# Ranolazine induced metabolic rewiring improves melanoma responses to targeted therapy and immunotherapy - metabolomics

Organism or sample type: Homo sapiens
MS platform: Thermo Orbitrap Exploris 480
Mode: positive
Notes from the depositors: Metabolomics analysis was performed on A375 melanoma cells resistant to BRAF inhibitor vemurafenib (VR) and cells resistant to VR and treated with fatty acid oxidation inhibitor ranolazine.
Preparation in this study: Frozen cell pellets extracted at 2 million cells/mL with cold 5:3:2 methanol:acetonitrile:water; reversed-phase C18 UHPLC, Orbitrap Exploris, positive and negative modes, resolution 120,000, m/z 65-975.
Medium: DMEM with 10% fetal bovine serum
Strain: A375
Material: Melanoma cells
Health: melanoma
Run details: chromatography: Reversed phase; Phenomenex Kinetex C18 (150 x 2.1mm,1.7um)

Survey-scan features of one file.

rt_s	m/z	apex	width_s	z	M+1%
194	85.076	2.9e6	1	1	4
194	124.087	2.9e6	2	-	-
194	80.050	3.0e7	2	-	-
195	113.071	1.5e6	2	-	-
195	83.061	1.4e6	2	-	-
196	80.050	2.5e7	2	-	-
197	85.076	2.4e6	2	-	-
197	83.061	2.3e6	3	-	-
197	113.071	2.1e6	3	-	-
197	81.045	3.1e6	4	-	-
200	359.316	2.9e6	2	1	23
200	124.087	2.2e6	2	-	-
200	381.298	1.9e6	3	-	-
201	80.050	7.8e6	1	-	-
201	85.076	1.5e6	3	-	-
201	80.050	1.1e7	2	-	-
201	80.050	1.2e7	1	-	-
202	80.049	1.6e7	1	-	-
203	80.050	1.8e7	2	-	-
203	83.060	2.3e6	2	-	-
204	80.050	1.7e7	1	-	-
205	81.045	4.3e6	4	-	-
205	83.061	3.0e6	2	-	-
206	80.050	2.2e7	1	1	0
207	80.050	2.4e7	2	-	-
208	124.087	2.2e6	3	-	-
208	80.050	2.2e7	1	-	-
209	80.050	2.0e7	1	-	-
209	81.045	3.5e6	4	-	-
209	99.055	2.0e6	3	-	-
210	85.076	1.5e6	1	-	-
210	80.050	2.4e7	2	1	4
211	81.045	2.9e6	2	-	-
211	113.071	3.0e6	2	1	6
211	83.061	2.5e6	2	-	-
211	99.055	2.1e6	4	-	-
211	80.050	2.1e7	1	-	-
211	85.076	3.0e6	2	-	-
211	81.045	3.8e6	5	-	-
212	80.050	2.2e7	1	-	-
213	85.076	2.8e6	2	-	-
213	619.361	2.8e6	2	1	39
214	614.405	2.8e6	2	1	37
214	80.050	2.5e7	3	-	-
214	124.087	3.4e6	2	-	-
215	85.076	3.2e6	1	-	-
216	80.050	2.8e7	2	-	-
217	80.050	2.7e7	3	-	-
218	85.076	2.9e6	2	-	-
218	81.045	4.0e6	2	-	-
218	124.087	3.3e6	2	1	7
218	113.071	2.8e6	2	-	-
218	87.092	1.4e6	1	1	3
218	128.118	1.2e6	1	-	-
219	80.050	2.8e7	2	-	-
219	536.166	1.8e6	6	1	41
219	776.233	1.2e6	3	1	68
220	85.076	3.3e6	2	-	-
220	83.060	2.9e6	4	-	-
220	124.087	2.6e6	1	-	-
220	113.071	2.5e6	1	-	-
220	80.050	2.4e7	1	-	-
220	85.076	3.7e6	2	-	-
221	80.050	2.9e7	2	-	-
221	85.076	3.3e6	4	-	-
223	80.050	2.9e7	2	-	-
223	83.060	2.9e6	3	-	-
224	81.045	4.0e6	2	-	-
224	80.050	3.5e7	2	-	-
225	676.421	2.5e6	2	1	46
225	614.405	1.5e7	3	1	40
225	391.284	5.2e6	3	1	27
225	620.364	2.3e6	4	-	-
226	80.050	3.8e7	2	-	-
226	85.076	6.8e6	2	1	4
226	83.060	4.6e6	2	1	3
226	124.087	3.2e6	2	-	-
226	99.055	2.3e6	1	-	-
226	128.118	1.6e6	2	1	5
226	619.361	6.4e6	4	-	-
226	101.071	1.3e6	2	-	-
227	413.266	6.0e6	3	1	26
227	768.553	1.5e6	2	1	47
227	732.554	7.6e6	2	1	43
227	758.570	7.0e6	2	1	46
227	247.167	5.4e6	2	1	13
227	760.586	4.8e6	2	1	44
227	226.951	4.1e6	2	1	3
227	635.335	3.2e6	3	1	44
227	782.569	3.1e6	2	1	52
227	780.552	2.9e6	2	1	46
227	754.536	2.8e6	2	1	49
227	784.586	2.6e6	2	1	46
227	703.575	2.5e6	2	1	45
227	808.585	2.4e6	2	1	51
227	706.539	2.2e6	2	1	43
227	746.570	2.2e6	2	1	45
227	112.112	2.1e6	2	1	7
227	806.569	1.9e6	2	1	48
227	90.977	1.7e6	2	-	-
227	786.602	1.5e6	2	1	58
227	102.128	1.5e6	2	-	-
227	756.555	1.2e6	2	1	48
227	144.982	3.0e7	1	1	5
227	118.086	3.2e6	1	-	-
227	429.240	1.4e6	2	1	27
227	144.982	2.2e7	1	1	6
227	241.204	2.8e6	1	-	-
227	223.988	2.8e6	2	-	-
227	68.993	1.6e6	1	-	-
228	110.521	2.3e7	2	-	-
228	130.533	6.8e6	1	-	-
228	159.969	9.4e6	1	1	6
228	110.519	6.9e6	2	-	-
228	152.995	4.0e6	1	-	-
228	97.969	2.6e6	1	-	-
228	359.819	2.3e6	2	-	-
228	117.028	1.8e6	2	-	-
228	433.819	1.7e6	2	-	-
228	479.713	1.6e6	2	2	77
228	420.764	1.5e6	2	-	-
228	89.507	2.4e8	2	1	0
228	182.985	1.9e8	2	1	5
228	80.050	1.1e8	2	1	4
228	154.990	7.4e7	4	1	4
228	111.020	6.5e7	2	-	-
228	287.889	3.9e7	2	1	4
228	328.916	3.3e7	2	1	6
228	109.023	2.8e7	3	1	2
228	163.991	2.0e7	3	1	6
228	205.017	1.9e7	3	1	8
228	90.009	1.5e7	4	-	-
228	88.509	1.5e7	3	1	2
228	118.528	1.2e7	4	-	-
228	180.990	1.2e7	3	1	5
228	112.528	1.1e7	2	-	-
228	138.995	6.4e6	2	-	-
228	393.740	5.9e6	3	2	44
228	285.894	5.0e6	2	-	-
228	139.963	4.6e6	3	-	-
228	305.899	4.3e6	2	-	-
228	326.920	3.4e6	2	-	-
228	224.012	3.2e6	2	-	-
228	419.756	2.4e6	3	-	-
228	105.520	2.4e6	4	-	-
228	200.000	2.4e6	3	-	-
228	90.005	2.4e6	4	-	-
228	99.012	2.1e6	4	-	-
228	431.756	2.1e6	2	2	55
228	109.524	2.0e6	4	-	-
228	246.862	2.0e6	2	-	-
228	142.959	1.8e6	3	1	20
228	188.000	1.7e6	4	-	-
228	401.245	1.6e6	2	1	24
228	418.748	1.6e6	2	2	50
228	413.756	1.4e6	2	2	55
228	119.029	1.4e6	4	-	-
228	196.017	1.3e6	4	-	-
228	122.964	1.3e6	3	-	-
228	203.022	1.3e6	2	-	-
228	466.705	1.3e6	2	2	77
228	432.764	1.2e6	3	2	54
228	110.020	4.3e8	2	1	0
228	98.512	1.2e8	1	-	-
228	141.959	8.2e7	1	1	3
228	113.964	4.4e7	3	1	2
228	110.522	3.9e7	2	-	-
228	130.533	1.6e7	2	-	-
228	99.014	7.6e6	3	-	-
228	139.988	6.8e6	2	1	6
228	186.981	6.5e6	2	-	-
228	406.748	5.4e6	3	2	49
228	90.007	5.3e6	4	1	12
228	399.764	4.6e6	4	1	17
228	183.986	3.9e6	3	1	18
228	132.531	3.4e6	3	-	-
228	100.510	3.0e6	3	-	-
228	131.974	2.6e6	6	-	-
228	111.968	2.5e6	5	-	-
228	227.407	2.3e6	2	-	-
228	140.996	2.0e6	2	-	-
228	200.996	2.0e6	4	-	-
228	137.988	1.8e6	3	-	-
228	131.035	1.6e6	3	-	-
228	99.011	1.5e6	3	-	-
228	399.740	1.4e6	2	2	37
228	181.988	1.4e6	3	1	22
228	98.015	1.3e6	4	-	-
228	132.035	1.2e6	2	-	-
229	111.020	7.6e7	3	-	-
229	97.515	8.0e6	4	1	6
229	111.522	6.3e6	3	-	-
229	113.017	4.5e6	3	-	-
229	407.756	3.5e6	3	2	53
229	111.519	3.3e6	5	-	-
229	77.999	3.2e6	3	-	-
229	112.520	2.1e6	4	-	-
229	227.410	2.1e6	2	-	-
229	195.993	2.1e6	5	-	-
229	155.991	1.9e6	3	-	-
229	400.748	1.8e6	2	1	40
229	98.014	1.3e6	2	-	-
229	110.020	4.4e8	3	1	0
229	89.507	1.8e8	1	1	0
229	98.512	1.2e8	2	-	-
229	99.512	9.5e6	3	-	-
229	131.534	8.2e6	4	-	-
229	207.018	4.6e6	2	1	11
229	109.522	3.5e6	4	-	-
229	119.014	1.8e6	3	-	-
229	420.258	1.4e6	3	1	33
229	400.266	2.3e6	4	2	34
229	156.991	1.8e6	4	-	-
230	130.522	3.0e6	4	-	-
230	89.008	1.6e6	3	-	-
230	98.512	8.9e7	4	-	-
230	110.522	2.9e7	4	-	-
230	89.507	1.9e8	2	-	-
230	102.034	1.4e7	1	-	-
230	94.045	6.4e6	1	-	-
231	82.537	2.3e6	5	-	-
231	89.507	1.7e8	2	-	-
231	90.526	5.2e6	2	-	-
231	73.532	2.2e6	2	-	-
231	110.020	2.5e8	1	-	-
231	94.045	7.3e6	3	-	-
231	202.078	2.2e6	4	-	-
232	110.020	1.8e8	1	-	-
232	89.507	1.0e8	1	-	-
232	102.536	2.0e6	5	-	-
232	102.034	2.0e7	2	-	-
232	125.986	3.9e6	3	1	3
232	122.547	2.8e6	2	-	-
232	271.917	1.5e6	4	-	-
232	156.991	1.2e6	3	-	-
233	113.964	2.3e7	1	-	-
233	81.521	1.2e7	3	-	-
233	99.014	2.9e6	3	-	-
233	90.526	7.4e6	5	-	-
233	90.009	5.6e6	3	-	-
233	172.956	3.1e6	2	1	5
233	167.013	2.8e6	6	-	-
233	89.507	8.2e7	1	-	-
233	111.020	1.8e7	2	-	-
233	131.534	1.8e6	2	-	-
234	81.521	9.9e6	2	-	-
234	172.956	2.9e6	3	1	5
234	89.507	6.3e7	3	-	-
234	113.964	1.9e7	4	-	-
234	80.050	8.2e6	6	-	-
235	98.512	3.1e7	2	1	0
235	154.990	1.7e7	4	-	-
235	102.034	1.4e7	1	-	-
235	94.045	3.7e6	3	-	-
235	99.512	2.2e6	8	-	-
236	112.528	2.6e6	15	-	-
236	118.528	2.5e6	2	-	-
236	111.020	1.1e7	6	-	-
236	68.993	1.7e6	3	-	-
236	167.013	1.3e6	4	-	-
237	98.512	2.5e7	2	-	-
237	172.133	1.3e6	8	-	-
237	116.524	1.3e6	2	-	-
237	118.528	2.0e6	3	-	-
238	110.020	5.6e7	5	1	0
238	98.512	2.1e7	1	-	-
238	99.014	1.6e6	6	-	-
238	89.507	3.5e7	3	-	-
239	90.507	1.4e6	4	-	-
239	90.526	2.8e6	3	-	-
240	89.507	3.6e7	4	-	-
240	113.964	8.8e6	1	-	-
240	158.003	4.1e6	3	1	5
240	116.524	1.3e6	4	-	-
241	118.528	1.8e6	19	-	-
241	172.133	1.6e6	3	-	-
241	94.045	1.5e6	9	-	-
241	158.003	3.9e6	1	-	-
241	89.507	2.8e7	2	-	-
241	98.512	1.9e7	1	-	-
242	98.512	1.9e7	2	-	-
242	158.003	3.4e6	2	-	-
242	110.020	3.2e7	1	1	0
243	89.507	2.5e7	1	-	-
243	98.512	1.7e7	1	-	-
243	141.959	3.8e6	9	-	-
243	158.003	3.1e6	8	-	-
243	90.526	2.5e6	7	-	-
243	99.014	1.2e6	2	-	-
244	110.020	3.1e7	1	-	-
244	89.507	2.4e7	1	-	-
244	110.020	3.2e7	5	1	0
244	98.512	1.7e7	4	-	-
245	89.507	2.3e7	1	-	-
245	144.982	1.4e6	4	-	-
245	99.014	1.2e6	3	-	-
245	89.507	2.4e7	1	-	-
245	113.964	7.5e6	4	-	-
246	89.507	2.4e7	3	-	-
247	99.512	1.2e6	21	-	-
247	89.507	2.3e7	2	-	-
247	144.982	1.6e6	15	1	5
248	110.020	2.4e7	2	-	-
248	98.512	1.7e7	2	-	-
249	113.964	6.9e6	5	-	-
250	110.020	2.1e7	1	1	0
250	98.512	1.6e7	1	-	-
250	159.113	1.4e6	19	-	-
250	89.507	2.1e7	2	-	-
251	158.961	1.9e6	9	-	-
252	89.507	2.0e7	1	-	-
252	112.528	1.4e6	5	-	-
252	89.507	2.0e7	2	-	-
252	141.959	3.1e6	10	-	-
253	102.034	2.2e6	10	-	-
253	81.521	2.3e6	4	-	-
253	158.961	2.1e6	3	-	-
253	182.985	4.7e6	18	-	-
254	98.512	1.5e7	2	-	-
254	90.526	2.3e6	5	-	-
254	89.507	1.8e7	2	-	-
255	110.020	1.8e7	6	-	-
255	113.964	5.8e6	3	-	-
256	89.507	1.6e7	1	-	-
256	113.964	5.2e6	1	-	-
256	159.113	1.6e6	6	-	-
257	98.512	1.4e7	1	-	-
257	89.507	1.7e7	1	-	-
257	98.512	1.5e7	2	-	-
257	158.961	2.0e6	6	-	-
257	89.507	1.8e7	1	-	-
258	89.507	1.6e7	1	-	-
258	159.113	1.6e6	4	-	-
259	89.507	1.6e7	3	-	-
259	110.020	1.2e7	2	-	-
259	90.526	2.3e6	6	-	-
259	112.528	1.3e6	5	-	-
259	98.512	1.4e7	3	-	-
261	81.521	2.1e6	4	-	-
261	158.961	1.9e6	1	-	-
261	98.512	1.3e7	1	-	-
263	158.961	1.8e6	24	-	-
263	89.507	1.5e7	3	-	-
263	90.526	2.3e6	16	-	-
263	81.521	2.0e6	24	-	-
263	102.034	1.3e6	12	-	-
264	110.020	8.3e6	1	-	-
265	110.020	7.4e6	1	-	-
266	89.507	1.4e7	4	1	4
266	98.512	1.2e7	1	-	-
267	113.964	3.8e6	3	-	-
268	89.507	1.3e7	1	-	-
269	98.512	1.2e7	1	-	-
269	113.964	3.6e6	1	-	-
270	113.964	3.1e6	2	-	-
271	110.020	5.5e6	1	-	-
271	159.113	1.8e6	24	-	-
272	89.507	1.2e7	2	-	-
272	98.512	1.2e7	1	-	-
272	110.020	5.4e6	5	-	-
274	113.964	3.2e6	2	-	-
274	98.512	1.2e7	5	-	-
274	182.985	3.3e6	16	-	-
275	89.507	1.1e7	1	-	-
277	113.964	2.9e6	16	-	-
279	90.526	2.0e6	8	-	-
280	89.507	1.1e7	4	-	-
281	110.020	4.1e6	8	-	-
282	89.507	8.9e6	1	-	-
283	89.507	1.0e7	4	-	-
283	98.512	1.0e7	5	-	-
285	141.959	3.0e6	24	-	-
288	141.959	3.0e6	2	-	-
288	89.507	9.8e6	4	-	-
288	98.512	9.8e6	2	-	-
289	98.512	9.1e6	2	-	-
290	159.113	1.7e6	10	-	-
292	89.507	9.4e6	4	-	-
294	81.521	1.8e6	10	-	-
296	89.507	9.5e6	2	-	-
296	89.507	8.7e6	1	-	-
